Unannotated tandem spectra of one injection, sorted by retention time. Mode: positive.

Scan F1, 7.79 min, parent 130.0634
103.0310, 6 / 103.0536, 47 / 104.0553, 15 / 128.0465, 5 / 130.0644, 100

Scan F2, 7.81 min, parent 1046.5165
135.0057, 6 / 136.0769, 9 / 186.0735, 7 / 197.0454, 6 / 244.1351, 10 / 245.1166, 22 / 320.1606, 6 / 326.2057, 15
344.1838, 15 / 355.1837, 6 / 358.1604, 6 / 367.2046, 6 / 374.1660, 9 / 376.1813, 7 / 523.2512, 6 / 540.2752, 11
608.3101, 9 / 612.3370, 6 / 744.9416, 6 / 827.4306, 6 / 1032.3220, 7 / 1046.5123, 100

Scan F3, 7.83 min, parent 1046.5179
186.0735, 5 / 230.1129, 6 / 245.1162, 7 / 263.1437, 5 / 274.0830, 4 / 287.1382, 5 / 292.1034, 7 / 320.1486, 4
326.2091, 5 / 337.1588, 5 / 344.1815, 4 / 357.1807, 4 / 400.2269, 4 / 428.2060, 5 / 472.2876, 5 / 483.2660, 3
499.1677, 4 / 501.2406, 4 / 583.3172, 6 / 639.9056, 3 / 675.3412, 4 / 1046.5170, 100

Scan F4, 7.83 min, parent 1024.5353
209.0929, 12 / 229.1577, 10 / 244.1330, 12 / 245.1134, 92 / 295.1651, 84 / 314.1820, 14 / 342.1826, 14 / 355.1598, 16
356.1522, 24 / 373.1683, 27 / 392.2172, 83 / 393.2257, 12 / 455.2625, 17 / 511.2963, 40 / 539.2892, 100 / 540.2874, 46
583.3287, 47 / 584.3351, 13 / 624.3709, 10 / 652.3702, 69 / 653.3800, 29 / 780.4348, 15

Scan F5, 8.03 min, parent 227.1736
97.9360, 5 / 119.9776, 6 / 125.1160, 8 / 126.0904, 6 / 139.0829, 7 / 140.0448, 6 / 142.0673, 5 / 144.0836, 6
145.1066, 6 / 154.1566, 10 / 155.0618, 13 / 166.0788, 6 / 171.0952, 5 / 181.1324, 5 / 182.0776, 6 / 183.0597, 11
183.0908, 100 / 184.0942, 20 / 214.1099, 11

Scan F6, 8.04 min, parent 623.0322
125.9890, 5 / 229.1517, 5 / 287.9497, 5 / 289.9418, 7 / 290.9264, 6 / 331.9521, 8 / 333.9484, 6 / 351.9590, 6
353.9596, 5 / 393.9704, 20 / 395.9702, 5 / 413.9762, 13 / 415.9700, 9 / 455.9870, 17 / 457.9822, 5 / 475.9931, 22
477.9912, 39 / 478.9884, 7 / 540.0078, 83 / 541.0087, 11 / 558.0148, 33 / 623.0327, 100

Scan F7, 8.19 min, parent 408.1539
96.9938, 6 / 98.1010, 5 / 98.9811, 5 / 136.0564, 4 / 136.0818, 7 / 169.0751, 5 / 170.0578, 100 / 171.0121, 4
171.0608, 20 / 173.1294, 4 / 191.1211, 4 / 212.2103, 5 / 215.0829, 11 / 223.1078, 5 / 224.0955, 4 / 224.1254, 8
230.1190, 4 / 247.0809, 5 / 272.0992, 7 / 330.1054, 4 / 361.1998, 4 / 391.0649, 4

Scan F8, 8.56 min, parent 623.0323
125.9901, 5 / 229.1523, 5 / 269.9375, 5 / 287.9444, 5 / 289.9402, 9 / 291.9380, 7 / 311.9471, 4 / 331.9511, 9
351.9574, 9 / 354.9373, 5 / 393.9708, 24 / 395.9677, 6 / 413.9748, 15 / 415.9727, 13 / 455.9870, 17 / 475.9931, 21
477.9868, 35 / 478.9840, 6 / 540.0059, 88 / 541.0103, 12 / 558.0159, 28 / 623.0329, 100

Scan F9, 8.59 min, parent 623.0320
125.9895, 6 / 229.1553, 5 / 269.9380, 7 / 287.9454, 6 / 289.9432, 6 / 331.9535, 14 / 351.9616, 10 / 352.9460, 4
393.9688, 22 / 411.9792, 5 / 413.9750, 15 / 415.9719, 14 / 455.9874, 19 / 457.9798, 5 / 475.9940, 25 / 476.9920, 5
477.9894, 39 / 540.0051, 100 / 541.0082, 13 / 558.0154, 31 / 559.0157, 5 / 623.0317, 81

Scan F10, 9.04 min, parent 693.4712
120.0819, 2 / 136.0731, 2 / 140.0692, 2 / 164.9254, 3 / 182.0810, 2 / 183.1055, 3 / 186.0770, 2 / 212.0918, 2
215.1355, 2 / 222.1250, 2 / 229.1499, 4 / 244.0765, 2 / 273.1060, 2 / 437.1853, 2 / 438.1263, 2 / 532.2438, 2
549.4819, 4 / 563.3343, 2 / 585.2410, 2 / 651.2769, 2 / 691.2314, 2 / 693.4744, 100

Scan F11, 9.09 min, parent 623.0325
287.9460, 7 / 289.9426, 10 / 290.9321, 6 / 291.9371, 5 / 329.9562, 6 / 331.9533, 12 / 351.9553, 9 / 353.9572, 7
373.9652, 6 / 393.9686, 24 / 395.9670, 5 / 413.9794, 13 / 415.9739, 17 / 455.9857, 23 / 457.9789, 6 / 475.9951, 23
477.9892, 35 / 540.0062, 100 / 541.0080, 14 / 558.0176, 34 / 559.0204, 8 / 623.0308, 97

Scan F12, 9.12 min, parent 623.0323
269.9384, 5 / 287.9509, 7 / 289.9419, 5 / 291.9430, 4 / 329.9599, 6 / 331.9511, 12 / 333.9527, 4 / 351.9590, 10
353.9549, 6 / 393.9697, 20 / 395.9655, 4 / 413.9752, 14 / 415.9743, 12 / 455.9876, 19 / 457.9904, 8 / 475.9888, 18
477.9875, 46 / 478.9714, 4 / 540.0063, 100 / 541.0100, 14 / 558.0173, 31 / 623.0295, 97

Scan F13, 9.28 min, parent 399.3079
103.0565, 3 / 146.0875, 3 / 155.0869, 5 / 163.0178, 4 / 195.1876, 4 / 202.0143, 3 / 209.1261, 4 / 212.1185, 5
212.1496, 5 / 241.0659, 4 / 241.1535, 3 / 242.1005, 6 / 253.1868, 4 / 272.1018, 3 / 291.1646, 12 / 297.1825, 3
312.1913, 8 / 335.1572, 3 / 336.2272, 9 / 337.2193, 4 / 341.2658, 5 / 399.3071, 100

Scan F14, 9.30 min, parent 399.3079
120.9673, 2 / 154.1103, 3 / 157.1264, 2 / 189.0294, 3 / 196.1211, 2 / 199.1096, 3 / 210.1321, 2 / 225.1608, 2
237.1578, 2 / 239.1266, 3 / 242.0835, 2 / 291.1480, 4 / 291.1718, 5 / 292.1704, 3 / 336.2265, 8 / 397.1894, 4
399.3068, 100

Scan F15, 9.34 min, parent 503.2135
128.0486, 5 / 130.0626, 9 / 156.0828, 6 / 170.0524, 5 / 183.0901, 36 / 184.0742, 81 / 185.0733, 14 / 188.0688, 18
199.1067, 6 / 211.1106, 6 / 229.0951, 100 / 230.0972, 29 / 241.0645, 6 / 247.1416, 8 / 254.1051, 8 / 255.1471, 10
283.1408, 7 / 293.1255, 5 / 461.2712, 13 / 462.2766, 6 / 501.2358, 6 / 501.3570, 6

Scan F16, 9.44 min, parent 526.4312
127.0870, 5 / 133.0851, 100 / 134.0869, 13 / 170.0385, 8 / 177.1125, 32 / 178.1125, 7 / 195.1195, 7 / 205.0523, 5
223.1086, 7 / 239.1492, 19 / 251.0793, 5 / 253.1016, 6 / 269.1118, 12 / 283.1763, 19 / 295.0864, 11 / 327.2022, 65
328.2042, 10 / 381.2812, 7 / 411.1562, 7 / 441.7971, 7 / 452.1853, 8 / 481.2064, 7

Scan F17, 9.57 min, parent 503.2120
130.0647, 5 / 146.0570, 3 / 159.0913, 5 / 170.0590, 3 / 183.0916, 20 / 184.0750, 62 / 185.0734, 5 / 188.0730, 8
199.1009, 5 / 201.0982, 3 / 211.0866, 5 / 229.0962, 100 / 230.0999, 11 / 247.1210, 3 / 255.1525, 5 / 257.0974, 5
265.1311, 3 / 282.1609, 2 / 283.1457, 2 / 293.1256, 3 / 461.2727, 3 / 501.3520, 3

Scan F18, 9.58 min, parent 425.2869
110.0674, 5 / 128.1162, 6 / 156.1043, 5 / 166.0842, 8 / 184.0380, 6 / 185.0714, 15 / 203.0755, 5 / 223.1030, 8
233.9881, 5 / 235.1006, 5 / 237.1148, 6 / 241.0995, 5 / 244.0953, 5 / 248.1055, 7 / 254.1478, 6 / 285.2040, 5
285.9690, 5 / 325.3285, 5 / 409.2223, 5 / 423.2041, 6 / 423.2389, 7 / 425.2855, 100

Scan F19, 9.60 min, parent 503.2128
130.0642, 5 / 146.0626, 4 / 156.0825, 3 / 159.0890, 4 / 183.0916, 19 / 184.0745, 51 / 185.0777, 8 / 188.0684, 15
199.1086, 4 / 229.0965, 100 / 230.0991, 15 / 231.1100, 3 / 255.1498, 3 / 257.0901, 8 / 265.1307, 6 / 283.1404, 3
311.1336, 4 / 328.1685, 6 / 457.2190, 2 / 461.2808, 5 / 487.3074, 3 / 501.3387, 3

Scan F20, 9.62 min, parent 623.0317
269.9352, 5 / 289.9410, 7 / 309.9506, 5 / 329.9610, 5 / 331.9517, 11 / 333.9513, 6 / 351.9564, 8 / 371.9678, 4
393.9684, 20 / 395.9693, 7 / 413.9737, 14 / 415.9704, 22 / 455.9862, 21 / 457.9819, 7 / 475.9939, 25 / 477.9874, 39
540.0052, 100 / 541.0109, 12 / 558.0143, 32 / 559.0210, 7 / 619.4402, 6 / 623.0325, 90

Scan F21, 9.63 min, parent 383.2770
112.0738, 11 / 126.0924, 10 / 176.0507, 7 / 180.0653, 5 / 180.0927, 12 / 194.0829, 8 / 222.0578, 8 / 223.0573, 6
225.1521, 8 / 234.1127, 23 / 235.1122, 12 / 235.1564, 5 / 236.1321, 6 / 263.1321, 15 / 291.1693, 55 / 318.2187, 6
322.2114, 9 / 336.2222, 40 / 337.2274, 13 / 381.2441, 6 / 381.2887, 42 / 383.2748, 100

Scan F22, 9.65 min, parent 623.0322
287.9465, 5 / 289.9432, 6 / 331.9516, 14 / 333.9505, 5 / 351.9593, 8 / 353.9588, 7 / 373.9573, 4 / 391.9741, 6
393.9688, 18 / 395.9595, 4 / 413.9746, 9 / 415.9748, 12 / 455.9883, 18 / 457.9812, 8 / 475.9943, 19 / 477.9881, 38
540.0063, 97 / 541.0065, 9 / 558.0190, 25 / 559.0186, 5 / 620.4354, 4 / 623.0329, 100

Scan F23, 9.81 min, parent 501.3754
130.0635, 1 / 146.0566, 1 / 156.0782, 1 / 183.0912, 2 / 184.0740, 9 / 185.0770, 1 / 188.0696, 2 / 199.1049, 1
209.0581, 1 / 229.0962, 14 / 230.0997, 2 / 237.0508, 1 / 255.1478, 1 / 257.0945, 1 / 265.1300, 1 / 305.1583, 1
501.3748, 100

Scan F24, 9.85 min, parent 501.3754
130.0639, 1 / 156.0819, 1 / 183.0903, 3 / 184.0746, 6 / 185.0743, 1 / 188.0688, 1 / 211.0866, 1 / 229.0970, 15
230.0979, 1 / 237.0527, 1 / 257.0906, 1 / 305.1573, 2 / 501.3753, 100

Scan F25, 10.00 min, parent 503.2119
130.0648, 7 / 156.0778, 3 / 159.0898, 5 / 183.0900, 16 / 184.0751, 44 / 185.0731, 3 / 185.1074, 2 / 188.0680, 8
194.0611, 2 / 199.1016, 2 / 229.0972, 72 / 230.0992, 7 / 235.1026, 2 / 255.1496, 3 / 257.0899, 3 / 265.1397, 2
328.1655, 2 / 338.1419, 3 / 461.2712, 2 / 501.2466, 2 / 501.3749, 100 / 503.2101, 2

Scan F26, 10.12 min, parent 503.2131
130.0631, 11 / 146.0648, 4 / 156.0803, 4 / 159.0890, 4 / 170.0591, 4 / 183.0906, 20 / 184.0742, 54 / 185.0793, 4
188.0701, 10 / 196.0720, 4 / 199.1001, 4 / 211.0770, 4 / 229.0968, 100 / 230.0767, 5 / 230.0999, 23 / 265.1335, 3
283.1406, 4 / 311.1478, 3 / 328.1631, 3 / 485.3023, 6 / 501.3318, 4 / 501.3789, 12

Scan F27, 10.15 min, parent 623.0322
289.9375, 8 / 290.9330, 5 / 311.9458, 5 / 331.9530, 14 / 349.9608, 4 / 351.9580, 7 / 352.9413, 5 / 354.9380, 5
393.9678, 21 / 413.9766, 15 / 415.9752, 16 / 455.9858, 22 / 457.9766, 5 / 475.9921, 22 / 477.9899, 34 / 478.9759, 6
540.0057, 100 / 541.0107, 14 / 558.0160, 31 / 559.0154, 4 / 602.0281, 6 / 623.0314, 94

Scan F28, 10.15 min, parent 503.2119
130.0650, 7 / 148.0609, 3 / 159.0935, 3 / 170.0604, 3 / 183.0885, 18 / 184.0750, 60 / 185.0790, 11 / 188.0719, 11
199.1041, 4 / 211.0867, 5 / 229.0956, 100 / 229.1542, 3 / 230.0987, 11 / 255.1518, 4 / 257.0964, 6 / 265.1317, 6
283.1460, 4 / 311.1395, 4 / 328.1562, 3 / 461.2757, 3 / 485.3099, 4 / 501.3735, 6

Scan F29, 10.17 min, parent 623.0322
204.9697, 4 / 269.9377, 4 / 287.9460, 5 / 289.9407, 6 / 331.9524, 10 / 351.9617, 9 / 352.9409, 5 / 353.9559, 6
393.9687, 22 / 395.9641, 4 / 413.9730, 10 / 415.9691, 16 / 416.9727, 6 / 455.9867, 17 / 475.9938, 17 / 477.9893, 34
478.9755, 4 / 540.0051, 88 / 541.0061, 11 / 558.0148, 22 / 559.0225, 6 / 623.0317, 100

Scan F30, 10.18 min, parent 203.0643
102.0389, 5 / 119.0616, 4 / 137.0234, 4 / 137.9976, 7 / 140.1140, 4 / 144.0188, 4 / 144.0625, 6 / 148.0800, 4
157.1798, 4 / 160.0757, 4 / 160.1068, 5 / 161.0910, 7 / 163.0275, 7 / 164.0408, 9 / 169.0787, 5 / 170.0847, 12
176.0501, 4 / 185.0399, 6 / 188.0417, 12 / 203.0612, 100

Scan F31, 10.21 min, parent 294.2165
125.0680, 16 / 136.1099, 5 / 137.0685, 25 / 138.0744, 6 / 168.0800, 6 / 193.1286, 7 / 194.1337, 6 / 201.1012, 9
216.0036, 13 / 219.1147, 7 / 221.1632, 47 / 230.0779, 6 / 233.1904, 5 / 237.1163, 10 / 247.1083, 6 / 247.1426, 21
249.1603, 100 / 250.1583, 9 / 256.2698, 6 / 278.1887, 5 / 292.1939, 7 / 294.2167, 39

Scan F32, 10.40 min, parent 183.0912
95.0545, 6 / 109.0997, 5 / 115.0520, 11 / 116.0595, 7 / 139.0979, 11 / 140.0792, 6 / 183.0892, 100

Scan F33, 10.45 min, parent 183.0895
115.0529, 18 / 121.0755, 12 / 123.1143, 6 / 124.0495, 6 / 128.0441, 6 / 135.0552, 6 / 136.0909, 5 / 140.0429, 6
140.0910, 7 / 142.0641, 9 / 164.0628, 6 / 167.0608, 7 / 168.0626, 8 / 181.0966, 9 / 183.0909, 100

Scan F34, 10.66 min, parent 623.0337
204.9718, 7 / 245.9323, 7 / 248.9788, 6 / 269.9309, 7 / 289.9423, 9 / 291.9405, 10 / 311.9513, 6 / 331.9530, 12
351.9596, 7 / 353.9557, 6 / 393.9709, 27 / 413.9709, 12 / 415.9703, 18 / 455.9868, 17 / 457.9828, 6 / 475.9923, 23
477.9908, 46 / 539.9562, 8 / 540.0041, 100 / 541.0147, 9 / 558.0150, 30 / 623.0325, 92

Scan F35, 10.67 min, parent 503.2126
115.0648, 3 / 130.0645, 14 / 144.0798, 4 / 156.0787, 4 / 183.0892, 15 / 184.0739, 57 / 185.0764, 4 / 185.1043, 4
188.0664, 12 / 189.0794, 4 / 199.1042, 4 / 211.0871, 4 / 214.1089, 5 / 229.0957, 100 / 230.1020, 15 / 235.0506, 4
241.1228, 4 / 257.0915, 6 / 328.1312, 4 / 382.2981, 3 / 486.3302, 3 / 501.3892, 5

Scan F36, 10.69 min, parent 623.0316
125.9910, 7 / 208.9568, 6 / 269.9370, 10 / 287.9458, 10 / 289.9482, 9 / 331.9539, 15 / 351.9570, 9 / 353.9481, 13
373.9576, 7 / 393.9678, 28 / 395.9674, 7 / 411.9753, 13 / 413.9763, 10 / 415.9685, 14 / 455.9900, 17 / 475.9957, 21
477.9886, 37 / 540.0060, 99 / 541.0046, 15 / 558.0180, 35 / 559.0267, 7 / 623.0322, 100

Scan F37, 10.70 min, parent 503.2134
120.0796, 4 / 130.0639, 10 / 146.0596, 5 / 156.0768, 5 / 157.0989, 5 / 166.0865, 4 / 170.0185, 4 / 176.0656, 5
183.0932, 25 / 184.0762, 59 / 185.0762, 7 / 185.1066, 5 / 188.0702, 12 / 189.0644, 4 / 199.1051, 5 / 229.0961, 100
230.0985, 12 / 240.0637, 5 / 257.0934, 5 / 328.1588, 4 / 357.1556, 4 / 501.3538, 8

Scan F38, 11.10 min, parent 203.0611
112.0758, 5 / 122.0701, 6 / 139.9771, 7 / 145.0808, 5 / 158.0875, 5 / 160.1138, 5 / 163.0317, 8 / 171.0917, 6
176.1068, 10 / 178.0873, 6 / 186.0423, 5 / 187.0921, 6 / 188.0396, 11 / 201.0508, 7 / 203.0637, 100

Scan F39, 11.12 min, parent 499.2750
119.9996, 3 / 145.0277, 3 / 173.0826, 4 / 183.0884, 5 / 184.0811, 3 / 187.1222, 4 / 193.0781, 4 / 205.0471, 3
213.0358, 4 / 229.0932, 5 / 238.0105, 4 / 242.0667, 3 / 251.0343, 3 / 254.0373, 3 / 279.1805, 3 / 341.1338, 3
365.1686, 3 / 379.1103, 3 / 438.1890, 3 / 452.1817, 5 / 455.2171, 3 / 499.2759, 100

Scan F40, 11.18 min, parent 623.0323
125.9889, 10 / 204.9728, 8 / 233.0311, 8 / 287.9405, 11 / 291.9371, 6 / 329.9557, 8 / 331.9536, 13 / 351.9601, 12
353.9656, 8 / 393.9715, 12 / 395.9646, 6 / 413.9801, 14 / 415.9778, 15 / 455.9866, 11 / 457.9737, 7 / 475.9913, 39
477.9912, 34 / 540.0052, 100 / 541.0043, 10 / 558.0167, 34 / 621.4153, 9 / 623.0347, 59

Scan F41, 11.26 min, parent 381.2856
112.0726, 21 / 126.0848, 20 / 172.9762, 8 / 176.0648, 7 / 178.1189, 6 / 180.0984, 11 / 206.1214, 9 / 225.1555, 13
234.1112, 30 / 235.1255, 9 / 250.1346, 12 / 263.1360, 14 / 279.1691, 21 / 291.1675, 78 / 292.1753, 16 / 293.1783, 7
318.2140, 6 / 336.2276, 85 / 337.2322, 11 / 352.2591, 8 / 379.2229, 7 / 381.2856, 100

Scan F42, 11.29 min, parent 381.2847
112.0753, 26 / 126.0877, 32 / 178.0885, 9 / 178.1238, 7 / 180.0983, 10 / 193.1294, 8 / 206.1143, 9 / 210.0489, 10
224.0903, 11 / 225.1576, 10 / 226.1604, 8 / 234.1107, 66 / 235.1407, 7 / 236.1304, 9 / 263.1399, 10 / 279.1706, 14
291.1698, 98 / 292.1706, 14 / 307.1757, 7 / 336.2280, 94 / 337.2327, 16 / 381.2843, 100

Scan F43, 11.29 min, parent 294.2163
110.0613, 6 / 125.0670, 17 / 126.0761, 10 / 134.0893, 7 / 137.0691, 22 / 158.0601, 7 / 162.0863, 14 / 164.1051, 8
179.0778, 8 / 187.1455, 6 / 193.1303, 21 / 201.1045, 13 / 211.1114, 6 / 221.1623, 27 / 222.1627, 12 / 237.1036, 7
247.1397, 28 / 249.1189, 6 / 249.1607, 100 / 250.1621, 26 / 292.1991, 9 / 294.2156, 28

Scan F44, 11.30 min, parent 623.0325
115.0717, 10 / 125.9898, 17 / 183.1471, 14 / 245.9339, 26 / 247.9378, 10 / 289.9437, 24 / 292.9268, 12 / 349.9730, 11
351.9715, 13 / 373.9583, 11 / 375.9578, 13 / 393.9788, 25 / 413.9729, 23 / 415.9712, 55 / 457.9774, 19 / 476.0093, 32
477.9915, 49 / 540.0095, 100 / 558.0138, 68 / 559.0296, 11 / 621.4123, 12 / 623.0287, 96

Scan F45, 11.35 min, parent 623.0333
183.1530, 10 / 235.1264, 9 / 267.9388, 9 / 287.9470, 10 / 309.9368, 10 / 331.9465, 26 / 332.9318, 12 / 334.9315, 15
352.9329, 10 / 385.0512, 10 / 393.9671, 21 / 413.9716, 19 / 415.9727, 30 / 455.9837, 16 / 475.9881, 25 / 477.9861, 42
479.1536, 12 / 509.1814, 10 / 540.0057, 100 / 558.0192, 26 / 589.1759, 10 / 623.0336, 84

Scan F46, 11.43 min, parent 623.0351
125.9891, 9 / 162.0504, 12 / 250.9057, 11 / 274.9249, 16 / 331.9587, 11 / 393.9698, 20 / 413.9729, 23 / 415.9697, 25
455.9835, 35 / 457.9724, 12 / 475.9950, 34 / 477.2088, 12 / 477.9844, 37 / 478.9829, 10 / 538.0195, 10 / 540.0067, 100
540.9979, 9 / 557.9781, 9 / 558.0248, 15 / 621.2509, 12 / 621.4116, 13 / 623.0307, 91

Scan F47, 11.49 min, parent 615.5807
120.0549, 4 / 175.0332, 6 / 177.0397, 4 / 207.1172, 5 / 211.0306, 6 / 217.1266, 4 / 254.0441, 4 / 268.9969, 4
329.1705, 4 / 337.1295, 4 / 352.1826, 4 / 367.1410, 4 / 368.0915, 5 / 384.1692, 4 / 411.0293, 4 / 559.5215, 8
615.5823, 100

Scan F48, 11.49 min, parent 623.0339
123.9973, 11 / 162.0447, 10 / 206.9728, 13 / 289.9469, 13 / 290.9492, 9 / 292.9174, 9 / 311.9512, 10 / 332.9549, 11
333.9462, 11 / 338.0787, 9 / 393.9778, 15 / 395.9574, 17 / 413.9765, 13 / 475.9919, 43 / 477.9906, 62 / 478.9824, 13
540.0052, 100 / 541.0051, 11 / 558.0091, 29 / 559.5136, 12 / 621.2577, 10 / 623.0318, 99

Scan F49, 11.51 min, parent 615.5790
148.0836, 5 / 163.0255, 5 / 175.0423, 4 / 176.0629, 8 / 197.0204, 4 / 203.0323, 5 / 214.9873, 5 / 216.9193, 5
292.1936, 5 / 337.0176, 4 / 356.1308, 5 / 380.0854, 4 / 385.1132, 4 / 397.1244, 5 / 456.1330, 4 / 506.4033, 5
530.1191, 4 / 559.5306, 13 / 560.5016, 5 / 613.3340, 5 / 613.5706, 5 / 615.5811, 100

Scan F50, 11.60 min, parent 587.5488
134.0140, 6 / 156.0249, 7 / 162.0613, 5 / 175.0301, 8 / 209.0922, 6 / 233.0823, 9 / 251.0494, 5 / 308.0125, 5
317.0992, 6 / 325.0245, 6 / 344.1219, 5 / 377.0356, 5 / 398.1260, 6 / 422.1747, 10 / 436.1675, 6 / 438.1669, 5
444.1751, 5 / 472.2054, 6 / 499.2087, 5 / 546.1774, 7 / 585.2352, 7 / 587.5484, 100

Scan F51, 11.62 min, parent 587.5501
132.9828, 7 / 200.0009, 4 / 211.0357, 6 / 225.0182, 5 / 263.1341, 5 / 307.1794, 5 / 314.0021, 5 / 314.0438, 5
317.2079, 5 / 383.0790, 5 / 394.0702, 5 / 400.9942, 5 / 587.5453, 100

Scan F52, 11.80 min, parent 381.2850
112.0725, 13 / 126.0867, 8 / 166.0810, 6 / 175.0322, 14 / 176.0661, 10 / 180.0962, 12 / 182.1179, 5 / 206.1187, 11
225.1558, 9 / 234.1094, 40 / 237.1193, 5 / 247.1364, 6 / 263.1312, 7 / 263.1794, 6 / 279.1713, 18 / 291.1696, 61
293.1869, 6 / 336.2263, 70 / 337.2000, 5 / 337.2292, 25 / 339.2391, 7 / 381.2865, 100

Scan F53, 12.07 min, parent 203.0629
128.0556, 5 / 138.0555, 5 / 140.1070, 5 / 149.9658, 4 / 157.0377, 5 / 158.1265, 5 / 187.0226, 4 / 188.0420, 10
201.1132, 7 / 203.0619, 100

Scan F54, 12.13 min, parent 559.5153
175.0380, 21 / 176.0323, 7 / 200.0163, 5 / 245.1025, 4 / 263.1359, 7 / 277.1514, 4 / 338.0594, 4 / 343.1205, 4
428.0350, 4 / 428.1557, 6 / 559.5146, 100

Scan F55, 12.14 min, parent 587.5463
175.0318, 38 / 205.0820, 7 / 209.0518, 7 / 232.0571, 8 / 288.0931, 6 / 307.0444, 6 / 318.9660, 7 / 321.1016, 6
322.1706, 8 / 351.2532, 6 / 364.1546, 8 / 433.2103, 6 / 437.1864, 12 / 449.1873, 8 / 540.1447, 8 / 548.1580, 6
585.2188, 7 / 587.5471, 100

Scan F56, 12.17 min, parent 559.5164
144.0804, 5 / 160.0295, 5 / 175.0313, 25 / 182.0503, 5 / 198.9953, 6 / 239.1440, 6 / 254.0432, 5 / 258.0717, 5
291.1119, 5 / 336.1082, 5 / 351.0214, 5 / 377.1233, 5 / 396.2566, 5 / 429.0677, 6 / 444.0733, 6 / 475.0132, 5
491.2090, 5 / 557.2633, 5 / 559.5148, 100

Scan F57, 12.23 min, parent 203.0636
104.0070, 10 / 138.0484, 6 / 164.0437, 7 / 170.0921, 10 / 203.0631, 100

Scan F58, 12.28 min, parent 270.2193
98.0581, 17 / 103.1235, 5 / 126.0898, 7 / 140.1066, 13 / 141.0953, 5 / 149.0909, 4 / 167.0738, 8 / 167.1103, 4
168.1024, 13 / 169.0842, 10 / 179.1203, 5 / 189.0736, 6 / 198.1458, 5 / 207.1484, 9 / 210.1137, 6 / 224.1302, 6
225.1598, 100 / 226.1060, 5 / 226.1413, 66 / 227.1538, 9 / 254.2457, 5 / 270.2181, 8

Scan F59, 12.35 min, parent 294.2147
125.0675, 31 / 126.0693, 5 / 134.0949, 24 / 137.0678, 16 / 138.0738, 5 / 162.0886, 5 / 167.0437, 5 / 191.1115, 8
193.1347, 5 / 194.0757, 8 / 213.1251, 5 / 219.1427, 5 / 221.1647, 25 / 237.1246, 6 / 247.1391, 15 / 248.1428, 6
249.1570, 100 / 250.1607, 16 / 292.1993, 6 / 294.2176, 27

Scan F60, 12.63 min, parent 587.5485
132.9863, 6 / 166.0582, 6 / 175.0339, 20 / 191.0283, 6 / 214.9897, 7 / 216.0105, 6 / 241.1223, 6 / 251.0381, 8
258.0758, 6 / 288.0337, 5 / 288.1467, 7 / 289.0818, 6 / 303.0185, 6 / 317.0637, 6 / 321.1836, 6 / 340.0745, 6
367.9992, 6 / 382.0889, 7 / 388.1355, 8 / 519.2555, 8 / 585.5355, 6 / 587.5457, 100

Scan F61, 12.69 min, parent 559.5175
157.0018, 8 / 175.0327, 15 / 176.0900, 6 / 249.1594, 6 / 261.0563, 5 / 270.9748, 6 / 302.1573, 6 / 447.1117, 5
512.2446, 6 / 557.5182, 6 / 559.5157, 100

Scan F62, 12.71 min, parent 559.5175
125.1031, 5 / 170.1978, 6 / 173.0163, 6 / 175.0314, 13 / 176.0402, 5 / 191.1510, 8 / 239.0428, 6 / 239.0733, 5
251.0593, 5 / 301.0468, 6 / 337.0332, 5 / 353.1375, 6 / 356.1274, 7 / 359.1317, 5 / 557.4819, 6 / 559.5167, 100

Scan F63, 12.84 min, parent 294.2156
97.0404, 6 / 122.0586, 7 / 125.0654, 17 / 134.0938, 7 / 137.0696, 13 / 138.0890, 7 / 163.1201, 6 / 165.1000, 9
172.0810, 7 / 216.0040, 10 / 217.0119, 7 / 221.1622, 21 / 222.1673, 8 / 235.1274, 5 / 237.1268, 7 / 238.1367, 6
247.1462, 26 / 248.1465, 8 / 249.1575, 100 / 250.1608, 15 / 251.0302, 7 / 292.2022, 7

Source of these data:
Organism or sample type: Staphylococcus aureus
Instrument: maXis
Preparation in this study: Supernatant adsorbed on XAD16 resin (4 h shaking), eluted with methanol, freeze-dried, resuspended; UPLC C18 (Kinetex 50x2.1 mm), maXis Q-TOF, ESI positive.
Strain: JE2
Setting: anaerobic culture
Treatment: monoculture
Medium: BHI liquid medium
Material: culture supernatant XAD16 extract
Method: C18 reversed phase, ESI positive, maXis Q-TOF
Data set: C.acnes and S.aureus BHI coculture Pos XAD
